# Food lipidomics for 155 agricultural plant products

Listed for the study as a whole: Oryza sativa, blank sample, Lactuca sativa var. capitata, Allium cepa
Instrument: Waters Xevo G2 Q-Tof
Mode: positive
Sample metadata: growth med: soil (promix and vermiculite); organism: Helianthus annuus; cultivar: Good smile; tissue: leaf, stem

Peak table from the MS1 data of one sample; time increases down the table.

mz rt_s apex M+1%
1437.028 238 1.6e3 -
782.568 240 8.8e5 45
1496.071 240 1.9e4 86
1470.061 240 1.8e4 94
577.518 240 1.7e4 39
744.553 240 1.5e4 -
1564.134 240 1.2e4 -
1523.094 240 9.8e3 -
1560.115 240 9.7e3 -
749.532 240 9.4e3 43
1455.025 240 6.6e3 49
1444.051 240 4.5e3 -
1531.092 240 3.8e3 -
783.479 240 3.7e3 -
1463.030 240 2.5e3 65
1525.092 240 1.6e3 -
741.525 242 6.7e4 26
766.558 242 1.8e4 -
704.520 242 1.6e4 41
1469.058 242 8.6e3 -
946.646 242 5.9e3 -
576.507 242 3.4e3 -
1482.055 242 2.9e3 67
1454.032 242 2.3e3 -
1522.044 242 2.1e3 -
934.647 244 1.1e5 -
936.655 244 2.0e4 -
730.544 244 2.5e3 -
808.587 246 2.9e4 51
322.263 246 1.6e3 -
770.576 248 1.3e5 50
1516.141 248 8.7e4 90
591.497 248 2.1e4 46
758.436 248 9.3e3 -
1511.123 248 7.0e3 -
1540.146 248 6.8e3 88
1514.130 248 6.5e3 -
758.569 251 1.7e6 46
1474.092 251 6.0e4 85
1537.138 251 6.2e3 110
760.480 251 2.9e3 -
868.649 251 2.2e3 -
1478.108 251 1.9e3 28
184.072 251 1.7e3 -
716.523 253 3.9e5 45
796.594 253 1.9e5 52
960.666 253 4.5e4 56
617.514 253 2.5e4 -
1495.092 253 1.1e4 -
816.622 253 4.5e3 49
759.464 253 4.0e3 -
905.512 253 4.0e3 -
919.567 253 2.5e3 -
599.511 253 2.4e3 -
1498.103 253 2.0e3 -
792.564 255 1.4e4 -
1542.156 255 6.9e3 80
1500.127 255 4.8e3 85
784.585 257 2.4e5 49
630.509 257 5.6e4 -
742.539 257 2.2e4 41
579.536 257 1.7e4 -
936.665 257 1.4e4 -
613.483 257 4.7e3 -
746.572 257 4.0e3 -
923.523 257 1.7e3 -
751.549 259 7.2e3 -
842.635 259 1.9e3 -
1569.169 259 1.9e3 -
430.379 261 1.1e5 44
429.373 261 5.1e4 -
810.602 261 2.8e4 54
925.531 261 4.5e3 69
732.553 261 3.1e3 -
772.590 263 1.0e5 29
755.568 263 1.8e3 -
962.680 265 1.8e4 60
907.521 267 4.1e5 70
798.606 267 3.5e4 47
906.514 270 1.1e4 -
761.587 271 4.6e4 26
921.498 271 2.5e3 61
465.835 271 1.8e3 -
632.524 274 9.3e4 44
615.497 274 1.1e4 43
896.675 274 6.8e3 63
968.546 274 3.6e3 64
674.563 274 2.0e3 -
744.554 276 2.3e4 40
967.541 276 3.6e3 -
938.714 276 2.3e3 -
824.614 276 1.9e3 -
597.491 276 1.9e3 -
988.697 276 1.6e3 -
844.656 277 2.2e3 -
445.366 277 2.2e3 -
874.630 277 1.8e3 71
786.600 278 1.9e5 50
507.440 278 2.2e3 -
808.578 278 2.1e3 33
